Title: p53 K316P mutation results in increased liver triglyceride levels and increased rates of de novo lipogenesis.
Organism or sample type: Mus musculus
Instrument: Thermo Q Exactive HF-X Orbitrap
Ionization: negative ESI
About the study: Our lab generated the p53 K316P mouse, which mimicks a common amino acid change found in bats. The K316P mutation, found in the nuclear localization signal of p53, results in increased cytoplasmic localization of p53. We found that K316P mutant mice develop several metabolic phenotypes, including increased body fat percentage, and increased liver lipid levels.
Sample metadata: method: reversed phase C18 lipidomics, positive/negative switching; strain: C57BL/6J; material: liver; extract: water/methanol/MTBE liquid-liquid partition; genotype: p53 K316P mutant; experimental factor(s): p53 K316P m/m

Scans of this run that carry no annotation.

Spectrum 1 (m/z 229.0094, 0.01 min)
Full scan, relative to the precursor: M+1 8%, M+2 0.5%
229.009 100

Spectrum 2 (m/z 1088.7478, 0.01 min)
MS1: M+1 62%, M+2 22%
107.904 31
123.040 29
143.118 54
155.081 59
197.128 61
217.949 100
508.354 30
847.484 31
893.623 41
1022.275 32
1088.753 38

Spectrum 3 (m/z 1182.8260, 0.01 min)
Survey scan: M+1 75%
88.987 85
101.735 100
116.566 94
229.998 83
275.361 94
310.707 92

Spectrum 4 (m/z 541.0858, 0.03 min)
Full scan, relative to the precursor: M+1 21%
61.967 10
157.124 11
195.022 11
213.015 76
260.846 12
316.879 11
350.235 12
364.029 11
393.754 11
497.095 100

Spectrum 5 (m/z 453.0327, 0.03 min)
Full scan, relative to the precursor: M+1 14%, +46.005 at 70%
143.010 31
213.014 50
217.038 16
217.063 19
416.508 8
453.033 100

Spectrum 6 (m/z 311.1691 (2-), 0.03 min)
59.593 1
96.274 1
139.337 2
183.012 9
209.876 2
211.967 2
216.851 2
217.307 5
217.332 2
290.986 4
292.065 2
299.860 2
311.169 100

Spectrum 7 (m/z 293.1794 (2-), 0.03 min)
60.676 3
96.959 54
145.432 2
217.317 5
222.870 2
225.575 2
228.028 2
229.029 8
293.179 100

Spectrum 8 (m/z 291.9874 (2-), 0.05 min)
60.974 4
228.025 89
291.987 100

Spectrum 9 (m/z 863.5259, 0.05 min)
79.063 32
85.989 38
197.023 30
213.014 100
244.308 38
616.433 40

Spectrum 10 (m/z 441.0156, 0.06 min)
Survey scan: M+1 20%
157.889 4
171.003 4
441.015 100

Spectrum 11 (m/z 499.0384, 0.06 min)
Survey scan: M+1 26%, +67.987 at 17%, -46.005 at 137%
56.913 13
127.881 15
173.924 16
176.149 16
398.689 14
453.032 100

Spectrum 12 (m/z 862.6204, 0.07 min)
60.973 85
82.095 41
213.013 100
323.284 43
330.739 43
506.600 45
548.051 44

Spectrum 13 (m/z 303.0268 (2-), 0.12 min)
57.855 12
58.063 12
60.687 12
61.414 11
76.161 11
86.251 12
111.038 13
202.948 11
216.989 14
217.145 30
257.021 100
282.979 13

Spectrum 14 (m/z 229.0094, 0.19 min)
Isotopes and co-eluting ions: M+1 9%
229.009 100

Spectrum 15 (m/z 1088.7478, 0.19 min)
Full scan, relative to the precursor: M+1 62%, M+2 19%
94.048 37
143.119 47
155.082 86
186.125 59
197.129 100
254.150 32
256.204 46
299.338 43
302.238 66
686.215 39
893.628 50

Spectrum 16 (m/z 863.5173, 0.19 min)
60.972 100
97.007 35
103.981 34
192.799 37
201.059 41
213.014 75
219.755 33
223.061 33
279.875 41
616.848 38

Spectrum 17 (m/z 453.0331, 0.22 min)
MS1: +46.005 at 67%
57.087 6
133.984 6
143.010 23
213.014 45
220.219 6
359.142 6
453.033 100

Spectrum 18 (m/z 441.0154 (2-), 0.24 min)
57.746 4
58.113 4
60.680 7
71.655 4
74.644 3
84.555 4
96.959 4
119.096 4
168.561 3
217.348 9
441.016 100

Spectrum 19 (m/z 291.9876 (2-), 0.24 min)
217.037 4
217.061 5
228.025 100
291.987 95

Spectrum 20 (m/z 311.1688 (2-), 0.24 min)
53.854 2
57.626 2
59.375 2
60.693 2
80.803 2
136.909 2
150.495 2
151.818 1
181.669 2
183.011 11
217.039 7
290.988 2
311.169 100

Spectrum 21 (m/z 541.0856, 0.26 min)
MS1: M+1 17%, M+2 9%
74.000 9
88.124 11
213.014 71
297.246 10
302.194 15
343.007 11
353.729 11
497.095 100

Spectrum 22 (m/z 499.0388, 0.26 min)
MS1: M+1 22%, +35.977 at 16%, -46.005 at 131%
60.975 17
60.978 13
75.893 11
111.137 12
121.052 11
213.014 22
302.186 23
339.087 14
369.938 11
453.033 100

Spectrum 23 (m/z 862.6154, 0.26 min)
60.973 81
213.014 100
222.069 57
313.723 45
555.317 63
619.669 48
857.568 48

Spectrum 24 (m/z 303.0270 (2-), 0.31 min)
53.655 11
60.688 17
68.163 13
98.663 15
151.432 12
186.662 13
216.989 12
217.164 40
232.788 12
257.022 100
262.996 16
279.458 12
282.980 28

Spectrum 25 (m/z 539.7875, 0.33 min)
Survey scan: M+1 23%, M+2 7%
60.886 45
113.049 25
148.138 24
213.014 29
215.115 100
215.142 100
373.701 26
496.095 40

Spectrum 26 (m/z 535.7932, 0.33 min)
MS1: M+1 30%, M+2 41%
148.105 95
152.109 88
221.050 90
228.735 100
324.876 100
432.341 98

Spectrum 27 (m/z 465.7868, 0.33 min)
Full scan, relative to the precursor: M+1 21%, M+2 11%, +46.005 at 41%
59.056 36
60.728 50
65.140 31
78.406 30
85.565 35
88.384 31
89.506 33
92.927 31
106.238 36
162.454 32
216.506 77
216.531 100
225.180 33

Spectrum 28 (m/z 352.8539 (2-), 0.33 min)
60.824 30
60.827 26
62.167 21
84.111 24
87.620 25
96.959 69
102.948 36
146.938 35
195.903 25
215.476 42
215.501 100
303.882 25

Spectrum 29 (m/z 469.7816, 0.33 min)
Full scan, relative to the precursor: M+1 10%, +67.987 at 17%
60.823 39
70.052 20
103.650 23
119.992 19
214.308 23
215.467 41
215.492 100
218.330 18
359.931 23

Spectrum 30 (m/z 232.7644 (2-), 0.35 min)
54.267 3
54.679 3
57.137 4
60.718 6
66.174 4
132.867 76
133.906 3
134.865 100
166.992 4
168.178 4
173.248 4
204.990 5
212.998 5
216.662 6
216.686 14
232.763 19

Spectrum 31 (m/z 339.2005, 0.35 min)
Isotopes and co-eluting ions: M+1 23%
102.948 7
107.080 4
146.938 7
183.012 11
219.155 3
282.722 4
318.986 4
339.200 100

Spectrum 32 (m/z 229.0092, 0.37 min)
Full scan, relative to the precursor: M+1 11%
229.009 100

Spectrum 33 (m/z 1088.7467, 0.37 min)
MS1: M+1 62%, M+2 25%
101.070 28
143.119 57
144.101 34
155.081 69
186.124 58
197.129 100
379.383 29
542.709 31
590.545 26
737.521 43
893.620 32
1088.737 43

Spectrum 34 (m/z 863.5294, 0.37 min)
60.974 73
176.034 29
213.014 100
224.941 28
250.314 31
348.674 35

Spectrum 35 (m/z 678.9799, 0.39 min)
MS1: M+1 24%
60.974 51
166.992 100
415.413 27
678.972 32

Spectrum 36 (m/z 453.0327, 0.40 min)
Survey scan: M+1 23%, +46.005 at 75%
66.030 6
67.060 5
81.008 5
92.995 6
143.010 21
213.013 46
231.274 5
299.144 6
316.184 6
453.033 100

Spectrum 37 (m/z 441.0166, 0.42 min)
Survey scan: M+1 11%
96.959 4
97.062 3
180.215 4
184.935 5
284.688 4
287.693 4
405.121 5
441.017 100

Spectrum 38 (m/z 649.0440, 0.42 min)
60.973 48
70.084 23
84.008 17
110.030 20
218.890 21
303.864 22
364.337 23
439.910 21
649.039 100

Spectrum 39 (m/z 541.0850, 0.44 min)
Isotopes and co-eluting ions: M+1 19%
77.903 10
97.991 10
147.014 12
213.014 74
497.095 100

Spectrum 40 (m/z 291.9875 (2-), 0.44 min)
59.859 3
60.680 3
217.311 4
217.335 5
228.025 96
291.987 100

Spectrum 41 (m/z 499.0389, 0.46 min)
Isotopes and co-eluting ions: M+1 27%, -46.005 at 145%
103.052 12
149.941 11
213.015 13
260.289 10
282.779 10
337.842 11
453.032 100

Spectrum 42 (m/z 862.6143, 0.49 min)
213.014 74
217.146 54
217.172 100
236.269 38
438.420 32

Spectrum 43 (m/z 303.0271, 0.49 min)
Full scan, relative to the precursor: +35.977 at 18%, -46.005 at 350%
78.958 10
95.127 10
216.988 24
217.160 35
257.022 100
262.993 15
282.981 22

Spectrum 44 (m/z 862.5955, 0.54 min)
60.974 94
74.099 39
76.110 38
213.015 100
444.092 39
473.461 41

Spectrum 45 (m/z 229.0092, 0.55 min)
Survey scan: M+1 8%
229.009 100

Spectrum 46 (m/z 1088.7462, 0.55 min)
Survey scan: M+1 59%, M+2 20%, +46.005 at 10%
155.082 88
186.124 49
197.130 100
256.202 78
302.188 55
338.414 33
673.986 36
893.620 54
1088.740 66

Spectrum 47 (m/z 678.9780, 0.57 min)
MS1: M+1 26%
60.977 24
60.985 34
166.992 100
302.234 51
609.258 27

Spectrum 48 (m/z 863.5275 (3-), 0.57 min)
435.023 100

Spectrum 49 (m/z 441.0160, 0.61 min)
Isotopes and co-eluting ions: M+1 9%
60.800 8
96.959 5
215.668 24
441.016 100

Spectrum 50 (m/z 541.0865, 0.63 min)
60.889 16
155.059 11
213.014 68
215.068 18
215.095 83
497.098 100

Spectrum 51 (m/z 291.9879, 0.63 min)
60.680 4
217.323 9
228.025 100
291.988 97
